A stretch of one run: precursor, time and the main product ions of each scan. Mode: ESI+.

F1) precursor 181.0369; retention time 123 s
80.013 : 26
89.039 : 18
95.013 : 59
113.964 : 103
117.033 : 19
131.975 : 45
135.044 : 74
137.012 : 25
137.048 : 29
138.055 : 21
140.071 : 18
145.029 : 73
146.017 : 32
159.969 : 28
163.039 : 466
164.043 : 49
165.042 : 17
166.014 : 774
166.050 : 21
167.017 : 73
181.037 : 999

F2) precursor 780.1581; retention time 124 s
145.029 : 83
166.050 : 118
177.055 : 251
185.042 : 999
186.046 : 80
194.045 : 114
196.063 : 35
199.037 : 118
203.052 : 158
212.059 : 35
216.028 : 50
224.056 : 64
231.015 : 55
231.027 : 36
231.048 : 637
232.055 : 62
379.090 : 53
396.044 : 37
396.090 : 879
397.093 : 168
407.059 : 44
426.110 : 37

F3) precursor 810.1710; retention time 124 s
145.028 : 225
166.050 : 120
177.055 : 620
178.060 : 21
185.042 : 550
186.049 : 56
190.049 : 24
191.055 : 151
194.047 : 31
196.063 : 30
203.053 : 149
218.046 : 20
224.059 : 73
231.048 : 395
234.994 : 28
266.987 : 89
267.993 : 25
291.994 : 21
426.045 : 62
426.101 : 999
427.055 : 23
427.103 : 157

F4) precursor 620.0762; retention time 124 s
98.975 : 42
158.996 : 40
173.015 : 39
177.008 : 47
177.055 : 48
185.042 : 999
203.053 : 159
205.003 : 35
216.030 : 36
219.018 : 85
231.048 : 627
237.028 : 88
254.034 : 50
270.033 : 33
272.044 : 49
287.059 : 30
294.033 : 71
312.039 : 43
379.088 : 48
396.043 : 30
396.090 : 718
397.094 : 59

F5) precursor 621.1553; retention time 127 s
119.050 : 106
145.030 : 106
147.044 : 999
148.049 : 63
160.039 : 296
161.022 : 92
163.040 : 67
166.052 : 75
177.057 : 216
185.045 : 225
194.047 : 65
216.030 : 169
216.066 : 71
231.051 : 71
240.022 : 82
254.036 : 179
270.032 : 74
272.047 : 171
287.058 : 84
294.033 : 199
396.096 : 252
429.053 : 71

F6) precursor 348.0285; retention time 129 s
95.049 : 68
128.963 : 64
151.979 : 154
164.034 : 85
181.990 : 395
200.001 : 65
209.985 : 999
210.988 : 117
212.001 : 164
212.985 : 121
221.985 : 224
225.980 : 94
230.995 : 72
237.980 : 247
239.996 : 422
243.973 : 79
255.990 : 413
265.974 : 377
283.985 : 101
285.985 : 102
307.001 : 200
325.011 : 110

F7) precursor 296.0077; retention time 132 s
84.045 : 24
84.960 : 999
102.971 : 157
120.982 : 65
158.929 : 58
176.939 : 41
186.924 : 45
200.030 : 208
204.934 : 154
214.921 : 102
222.948 : 80
232.928 : 692
241.006 : 73
246.039 : 28
250.938 : 412
254.027 : 29
255.995 : 27
256.019 : 407
258.032 : 24
274.035 : 101
278.001 : 79
296.008 : 212

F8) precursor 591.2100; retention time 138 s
85.029 : 26
140.070 : 26
175.039 : 59
203.083 : 60
217.049 : 28
219.066 : 46
232.071 : 375
233.077 : 40
267.120 : 555
268.127 : 61
299.060 : 49
351.105 : 234
352.113 : 28
356.138 : 39
365.128 : 179
409.362 : 31
429.174 : 366
430.182 : 39
591.206 : 999

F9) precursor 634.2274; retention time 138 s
93.034 : 106
93.070 : 21
106.041 : 76
121.065 : 130
125.060 : 61
149.060 : 374
150.063 : 29
153.091 : 128
177.055 : 329
178.058 : 39
181.086 : 284
182.090 : 38
191.071 : 23
198.053 : 98
209.081 : 999
210.085 : 143
216.064 : 249
473.141 : 26

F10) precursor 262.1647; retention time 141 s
84.960 : 999
85.029 : 72
102.970 : 227
120.981 : 101
166.052 : 64
174.971 : 34
178.052 : 52
186.152 : 46
209.989 : 42

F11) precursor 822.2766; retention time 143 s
137.047 : 36
153.055 : 66
166.050 : 339
167.053 : 28
181.037 : 130
194.045 : 105
196.060 : 999
197.064 : 105
224.056 : 391
225.062 : 111
226.071 : 72
238.071 : 26
256.081 : 250
257.085 : 37
447.346 : 33

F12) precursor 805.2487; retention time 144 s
95.050 : 24
122.061 : 26
123.044 : 47
137.049 : 44
138.057 : 30
153.055 : 60
166.050 : 999
167.053 : 83
168.068 : 26
181.037 : 104
194.045 : 217
195.054 : 43
196.060 : 701
197.064 : 63
224.055 : 169
225.062 : 86
226.071 : 93
238.074 : 22
256.082 : 50
447.355 : 33

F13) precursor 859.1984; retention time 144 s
84.960 : 391
98.975 : 310
116.986 : 186
128.986 : 233
146.998 : 150
162.991 : 272
170.999 : 182
177.010 : 184
184.005 : 191
186.994 : 154
189.010 : 155
201.010 : 196
219.018 : 952
237.028 : 999
247.012 : 789
265.023 : 712
268.018 : 176
294.028 : 301
304.012 : 317
312.044 : 168
363.060 : 210
441.058 : 671

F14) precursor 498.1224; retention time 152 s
85.029 : 35
89.101 : 28
96.860 : 29
101.920 : 28
116.923 : 26
121.103 : 30
163.041 : 56
184.076 : 190
188.035 : 45
248.053 : 999
249.060 : 145
283.159 : 147
301.169 : 37
318.065 : 41
336.074 : 195
336.128 : 50
410.114 : 133
498.128 : 680

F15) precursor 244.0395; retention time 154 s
152.004 : 25
161.988 : 22
166.052 : 26
179.997 : 240
181.003 : 22
197.982 : 34
198.007 : 999
199.011 : 76
216.018 : 146
221.023 : 49

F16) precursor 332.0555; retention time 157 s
84.960 : 830
102.970 : 154
120.982 : 52
121.065 : 305
122.070 : 54
240.022 : 64
250.007 : 77
258.033 : 46
267.986 : 50
268.013 : 999
269.016 : 124
285.994 : 21
286.023 : 449
287.029 : 35
289.147 : 46

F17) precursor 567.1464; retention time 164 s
110.060 : 116
122.061 : 47
123.045 : 29
127.041 : 52
138.055 : 352
166.050 : 999
167.053 : 100
184.076 : 54
194.045 : 242
195.049 : 26

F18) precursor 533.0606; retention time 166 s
163.039 : 156
325.008 : 54
343.014 : 138
344.021 : 20
360.981 : 42
361.024 : 999
362.027 : 167
363.029 : 25
379.034 : 216
380.045 : 49
403.040 : 34
429.051 : 27
431.196 : 41
469.048 : 30
487.055 : 303
488.058 : 88
501.198 : 25
505.075 : 46
515.212 : 27

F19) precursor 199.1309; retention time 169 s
88.968 : 214
90.949 : 83
100.076 : 279
106.993 : 145
107.951 : 86
125.003 : 341
125.961 : 122
128.951 : 999
131.975 : 180
135.945 : 269
140.071 : 140
146.961 : 694
149.987 : 76
153.956 : 227
158.003 : 223
158.962 : 374
159.971 : 78
176.014 : 134
176.974 : 91
176.985 : 60
177.959 : 63
199.131 : 464

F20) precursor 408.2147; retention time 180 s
80.949 : 35
81.045 : 43
95.061 : 39
130.051 : 26
152.058 : 30
184.075 : 26
298.157 : 41
300.175 : 106
301.177 : 26
304.206 : 106
305.213 : 25
314.190 : 41
316.168 : 27
330.146 : 40
330.181 : 688
331.184 : 165
332.197 : 290
333.205 : 95
376.187 : 999
377.189 : 293
378.200 : 27
390.207 : 38

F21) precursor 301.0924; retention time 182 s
81.070 : 48
84.960 : 60
152.048 : 167
180.043 : 129
193.124 : 59
236.923 : 49
237.911 : 35
241.099 : 36
242.214 : 36
250.144 : 350
251.150 : 56
254.935 : 34
256.884 : 51
261.186 : 50
268.063 : 143
268.159 : 190
269.161 : 66
283.054 : 57
283.082 : 999
283.178 : 34
284.090 : 175
301.093 : 313

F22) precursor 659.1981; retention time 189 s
315.055 : 56
329.065 : 85
331.081 : 999
332.084 : 227
497.146 : 280
498.144 : 101

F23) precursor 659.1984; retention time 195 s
81.071 : 22
88.039 : 22
89.022 : 21
124.053 : 21
152.057 : 151
156.146 : 29
229.147 : 81
242.724 : 22
269.047 : 24
269.177 : 22
275.203 : 20
315.053 : 25
329.065 : 214
330.075 : 34
331.081 : 999
332.085 : 221
497.154 : 132

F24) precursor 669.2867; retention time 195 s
85.029 : 26
95.074 : 20
122.062 : 94
123.045 : 31
140.072 : 102
165.977 : 24
166.050 : 999
167.055 : 91
194.048 : 100
250.183 : 26
275.204 : 35
289.124 : 110
296.186 : 286
297.192 : 35
349.872 : 24
447.359 : 25
511.829 : 24
649.096 : 25

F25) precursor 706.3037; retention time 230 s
96.019 : 63
113.022 : 67
125.022 : 89
127.038 : 91
141.053 : 72
157.049 : 91
169.050 : 233
185.044 : 189
200.035 : 727
201.037 : 69
275.201 : 293
317.860 : 54
331.085 : 84
333.206 : 101
349.238 : 460
379.087 : 723
380.096 : 999
381.105 : 171
495.258 : 293
498.251 : 89
499.259 : 78
513.272 : 59

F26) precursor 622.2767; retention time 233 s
86.097 : 23
122.971 : 24
133.957 : 28
177.066 : 27
184.073 : 256
203.045 : 27
221.055 : 51
251.066 : 36
278.079 : 148
279.061 : 47
349.182 : 214
350.193 : 37
374.215 : 25
475.229 : 50
493.235 : 821
494.237 : 315
495.241 : 28
577.260 : 52
604.277 : 93
605.265 : 85
622.277 : 999

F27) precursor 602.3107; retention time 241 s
81.071 : 47
95.086 : 70
116.018 : 41
147.118 : 20
162.024 : 49
165.129 : 34
170.100 : 269
231.047 : 54
272.118 : 194
273.125 : 72
277.216 : 75
309.193 : 46
326.221 : 54
334.225 : 40
352.231 : 159
370.247 : 45
409.253 : 29
455.199 : 44
455.258 : 999
456.261 : 354
457.254 : 71
527.287 : 34

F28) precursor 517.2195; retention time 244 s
81.071 : 24
121.066 : 24
134.983 : 32
137.060 : 97
140.070 : 61
184.074 : 196
277.183 : 23
305.104 : 106
349.199 : 95
403.182 : 61
405.176 : 48
405.225 : 999
406.228 : 311
407.236 : 21
423.242 : 26
471.173 : 23
517.218 : 256

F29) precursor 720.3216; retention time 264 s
95.011 : 58
96.019 : 120
97.027 : 110
113.022 : 140
125.022 : 92
127.038 : 111
128.046 : 39
141.054 : 58
157.048 : 205
169.047 : 227
185.045 : 111
200.032 : 883
201.036 : 65
218.046 : 159
347.223 : 42
363.220 : 49
379.088 : 824
380.095 : 999
381.105 : 160
509.284 : 110
512.262 : 173
549.489 : 186

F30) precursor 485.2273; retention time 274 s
81.071 : 58
90.977 : 23
93.071 : 42
95.086 : 41
105.071 : 48
107.086 : 22
121.066 : 23
134.982 : 158
179.145 : 57
313.277 : 23
317.213 : 27
342.208 : 23
373.235 : 999
374.239 : 310
375.245 : 22
391.252 : 49
469.232 : 128
485.227 : 284

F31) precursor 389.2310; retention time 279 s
81.034 : 43
81.071 : 45
83.086 : 42
121.065 : 206
149.023 : 999
166.052 : 84
167.034 : 122
193.122 : 289
213.080 : 125
225.152 : 53
229.075 : 222
231.090 : 99
243.094 : 78
247.085 : 83
269.110 : 57
326.181 : 45
331.158 : 75
349.169 : 403
350.178 : 66
358.201 : 134
367.180 : 102
389.230 : 627

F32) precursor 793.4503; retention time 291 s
379.246 : 133
380.249 : 32
437.194 : 999
438.197 : 298
439.200 : 34

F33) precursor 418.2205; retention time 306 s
81.070 : 43
95.086 : 40
105.070 : 57
107.086 : 34
112.001 : 144
117.032 : 24
119.087 : 26
133.103 : 26
136.077 : 24
165.130 : 37
204.139 : 409
260.138 : 96
277.216 : 101
315.192 : 73
329.153 : 31
329.209 : 999
330.212 : 234
347.137 : 25
351.253 : 79
352.263 : 30
360.224 : 30
388.249 : 67

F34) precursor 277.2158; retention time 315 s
79.054 : 576
81.070 : 743
83.086 : 279
91.054 : 314
93.070 : 999
95.049 : 222
95.086 : 598
99.081 : 218
105.070 : 306
107.086 : 735
109.101 : 355
111.080 : 407
119.086 : 293
121.101 : 700
133.101 : 354
135.117 : 863
147.117 : 278
149.133 : 366
151.112 : 210
161.133 : 238
179.143 : 490
235.169 : 506

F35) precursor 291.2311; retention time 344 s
79.054 : 561
81.070 : 672
91.054 : 184
93.070 : 999
95.086 : 667
105.070 : 197
107.086 : 687
109.101 : 360
119.086 : 205
121.101 : 669
123.117 : 130
131.086 : 170
133.101 : 246
135.117 : 803
145.101 : 134
147.117 : 193
149.096 : 154
149.133 : 551
159.117 : 131
161.133 : 156
163.148 : 200
259.206 : 131

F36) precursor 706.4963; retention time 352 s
81.070 : 28
95.086 : 28
134.982 : 90
327.078 : 135
383.141 : 343
384.144 : 63
439.203 : 603
440.207 : 134
495.266 : 999
496.269 : 246
551.328 : 538
552.332 : 152
576.506 : 62
577.509 : 33
595.470 : 83
596.473 : 28
607.391 : 612
608.395 : 215
609.398 : 29
663.454 : 429
664.457 : 143
665.460 : 28

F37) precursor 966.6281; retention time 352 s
117.093 : 39
203.107 : 121
219.104 : 32
219.178 : 40
259.132 : 36
259.143 : 43
259.169 : 999
260.173 : 177
404.201 : 35

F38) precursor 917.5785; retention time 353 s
479.244 : 81
480.248 : 35
493.261 : 44
503.244 : 31
519.238 : 28
523.231 : 24
537.250 : 65
547.233 : 36
551.265 : 999
552.270 : 604
553.274 : 126
561.251 : 25
579.261 : 58
607.255 : 44
621.272 : 114
622.275 : 55
638.274 : 29
639.282 : 244
640.285 : 109
830.570 : 36
831.574 : 28
917.580 : 102

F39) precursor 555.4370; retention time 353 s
95.085 : 22
150.128 : 25
163.112 : 53
181.122 : 376
182.126 : 47
190.123 : 50
208.133 : 202
209.136 : 30
236.128 : 999
237.132 : 154
254.139 : 539
255.142 : 90
366.264 : 47

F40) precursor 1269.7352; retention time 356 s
461.233 : 27
547.270 : 185
548.273 : 78
607.292 : 999
608.295 : 411
609.297 : 42

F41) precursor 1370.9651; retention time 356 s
95.085 : 21
327.077 : 49
383.141 : 201
384.144 : 51
439.203 : 501
440.207 : 137
495.266 : 921
496.269 : 300
497.273 : 42
551.328 : 460
552.332 : 168
553.337 : 21
573.488 : 50
575.502 : 28
607.391 : 596
608.395 : 260
609.397 : 35
663.454 : 999
664.458 : 496
665.460 : 78
708.513 : 100
709.516 : 45

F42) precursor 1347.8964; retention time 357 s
375.126 : 49
383.140 : 62
439.205 : 123
440.208 : 62
495.266 : 238
496.267 : 74
497.273 : 56
551.326 : 103
552.333 : 66
573.487 : 80
574.502 : 44
575.513 : 48
607.391 : 86
608.405 : 49
609.409 : 34
663.468 : 50
664.471 : 37
665.462 : 54
666.477 : 31
685.436 : 999
686.440 : 417
687.454 : 43

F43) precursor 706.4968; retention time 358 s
327.078 : 102
383.141 : 287
384.145 : 50
439.203 : 526
440.207 : 120
495.266 : 999
496.269 : 250
497.272 : 28
551.328 : 504
552.332 : 140
553.335 : 21
576.506 : 26
607.391 : 496
608.395 : 142
609.397 : 22
663.454 : 346
664.457 : 112

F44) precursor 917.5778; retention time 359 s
458.210 : 59
479.244 : 78
480.249 : 44
493.260 : 50
503.245 : 59
519.239 : 47
537.250 : 71
547.234 : 55
551.265 : 999
552.270 : 582
553.275 : 128
561.251 : 62
565.244 : 49
579.260 : 113
590.252 : 50
607.255 : 49
621.271 : 258
622.274 : 100
639.282 : 272
640.285 : 130
641.268 : 44
917.579 : 110

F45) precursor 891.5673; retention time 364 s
79.055 : 155
81.071 : 263
93.071 : 238
95.087 : 239
107.087 : 156
121.103 : 169
423.218 : 975
424.232 : 369
495.239 : 200
496.248 : 201
527.277 : 159
539.241 : 524
569.268 : 316
570.269 : 338
571.255 : 822
572.258 : 283
595.472 : 239
596.477 : 236
612.258 : 859
613.264 : 999
614.268 : 329
891.563 : 206

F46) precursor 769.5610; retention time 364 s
102.069 : 55
117.091 : 66
146.094 : 50
195.003 : 76
242.154 : 199
243.141 : 82
260.164 : 170
261.152 : 63
270.149 : 199
288.159 : 331
289.167 : 56
298.143 : 48
306.169 : 245
307.177 : 49
316.153 : 178
334.165 : 895
335.168 : 178
352.176 : 999
353.179 : 222
390.228 : 49
408.238 : 443
409.241 : 132

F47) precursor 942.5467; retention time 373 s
527.206 : 999
528.209 : 665
529.213 : 119
558.195 : 178
559.234 : 199
560.233 : 119
572.211 : 30
581.240 : 284
582.243 : 174
603.231 : 31
630.238 : 53
631.223 : 191
632.223 : 126
633.232 : 53
645.229 : 26
663.259 : 78
859.557 : 34
860.548 : 34
881.535 : 91
882.524 : 152
883.546 : 57
942.549 : 128

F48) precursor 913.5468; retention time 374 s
81.071 : 51
445.206 : 175
446.211 : 76
459.226 : 193
460.229 : 69
473.230 : 499
474.247 : 237
495.239 : 470
496.250 : 88
517.219 : 999
518.227 : 938
519.241 : 232
531.241 : 105
532.242 : 73
559.238 : 56
573.255 : 82
590.259 : 81
591.259 : 812
592.265 : 290
635.247 : 632
636.256 : 128
913.547 : 316

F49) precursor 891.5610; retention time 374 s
423.218 : 735
424.222 : 336
481.222 : 99
483.242 : 106
495.240 : 207
496.247 : 179
509.213 : 167
510.212 : 86
525.249 : 86
527.266 : 153
539.242 : 999
568.268 : 87
569.254 : 253
570.245 : 334
571.255 : 702
572.258 : 276
612.258 : 707
613.264 : 808
614.268 : 283
615.260 : 89
849.556 : 102
891.563 : 179

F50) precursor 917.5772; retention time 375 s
465.230 : 217
480.253 : 110
503.245 : 650
504.248 : 279
521.259 : 213
551.266 : 223
552.273 : 334
565.245 : 679
566.249 : 303
571.255 : 119
579.261 : 787
580.266 : 408
581.240 : 740
599.251 : 477
607.257 : 183
621.272 : 247
622.275 : 113
639.282 : 999
640.286 : 456
859.538 : 406
877.549 : 152
917.580 : 517

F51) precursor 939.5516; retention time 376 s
81.071 : 20
461.161 : 21
497.181 : 183
498.191 : 53
527.206 : 180
556.196 : 999
557.198 : 539
558.196 : 202
569.214 : 68
570.218 : 58
581.248 : 45
587.227 : 27
601.239 : 21
603.238 : 23
629.225 : 644
630.226 : 390
631.226 : 158
645.228 : 24
661.257 : 56

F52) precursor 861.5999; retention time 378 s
449.206 : 221
450.213 : 63
463.213 : 319
464.227 : 184
475.223 : 166
476.224 : 146
479.252 : 65
496.253 : 61
507.280 : 81
517.231 : 79
519.246 : 81
535.234 : 511
536.239 : 370
537.255 : 147
551.266 : 272
552.279 : 145
567.270 : 79
582.285 : 356
583.292 : 999
584.295 : 393
636.604 : 65
861.588 : 799

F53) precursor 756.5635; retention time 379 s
81.071 : 48
86.097 : 103
95.086 : 49
109.101 : 22
125.000 : 55
169.027 : 35
184.073 : 999
185.077 : 52
599.504 : 104
600.505 : 76
601.526 : 21

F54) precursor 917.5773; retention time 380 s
465.228 : 365
479.245 : 127
480.252 : 164
491.206 : 104
503.244 : 860
504.247 : 359
521.255 : 299
522.259 : 93
547.234 : 92
551.272 : 108
552.272 : 291
553.273 : 102
565.245 : 818
566.248 : 374
579.261 : 864
580.265 : 499
581.273 : 124
607.254 : 212
639.282 : 999
640.286 : 459
641.294 : 136
917.578 : 488

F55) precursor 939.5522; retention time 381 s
497.182 : 149
498.183 : 87
513.187 : 51
514.187 : 63
525.220 : 105
526.217 : 100
527.211 : 111
555.201 : 78
556.196 : 999
557.198 : 514
558.197 : 173
569.214 : 66
570.215 : 51
587.221 : 25
601.232 : 386
602.233 : 347
603.231 : 191
629.226 : 951
630.228 : 495
631.224 : 168
661.246 : 109
662.235 : 45

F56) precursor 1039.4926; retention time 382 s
459.227 : 68
460.230 : 26
461.239 : 53
492.257 : 21
533.254 : 489
534.255 : 224
592.268 : 288
593.276 : 999
594.279 : 357
595.289 : 61
871.576 : 186
872.581 : 157

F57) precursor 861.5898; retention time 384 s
449.198 : 184
463.213 : 294
464.217 : 163
475.213 : 181
479.248 : 42
496.251 : 73
507.284 : 48
517.234 : 111
518.235 : 45
519.247 : 93
523.243 : 90
535.234 : 462
536.240 : 268
537.249 : 44
551.269 : 202
552.280 : 89
567.267 : 91
568.278 : 92
582.286 : 409
583.291 : 999
584.295 : 410
861.589 : 885

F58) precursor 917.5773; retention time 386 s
465.229 : 289
466.232 : 94
479.244 : 113
480.251 : 117
503.244 : 805
504.247 : 305
521.255 : 259
522.258 : 104
547.234 : 102
552.273 : 252
553.277 : 92
565.245 : 734
566.248 : 290
579.260 : 743
580.265 : 430
581.271 : 93
607.255 : 232
608.259 : 91
639.282 : 999
640.285 : 463
885.553 : 129
917.579 : 494

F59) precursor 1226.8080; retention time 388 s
203.107 : 114
219.175 : 66
259.144 : 50
259.169 : 999
260.172 : 165

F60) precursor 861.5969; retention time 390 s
180.104 : 66
449.207 : 153
463.211 : 232
464.228 : 118
475.214 : 130
479.249 : 43
517.235 : 101
519.250 : 42
535.234 : 334
536.241 : 248
537.255 : 45
550.230 : 86
551.271 : 164
552.280 : 120
567.273 : 89
568.272 : 68
582.285 : 372
583.292 : 999
584.295 : 404
635.467 : 59
636.480 : 70
861.594 : 812

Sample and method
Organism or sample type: Zea mays
Mass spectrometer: Q-Exactive
Preparation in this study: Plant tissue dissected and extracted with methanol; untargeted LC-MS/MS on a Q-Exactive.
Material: corn plant tissue
Extract: methanol
Treatment: untreated control
Dataset: Corn-Bacillus Interaction V
MassIVE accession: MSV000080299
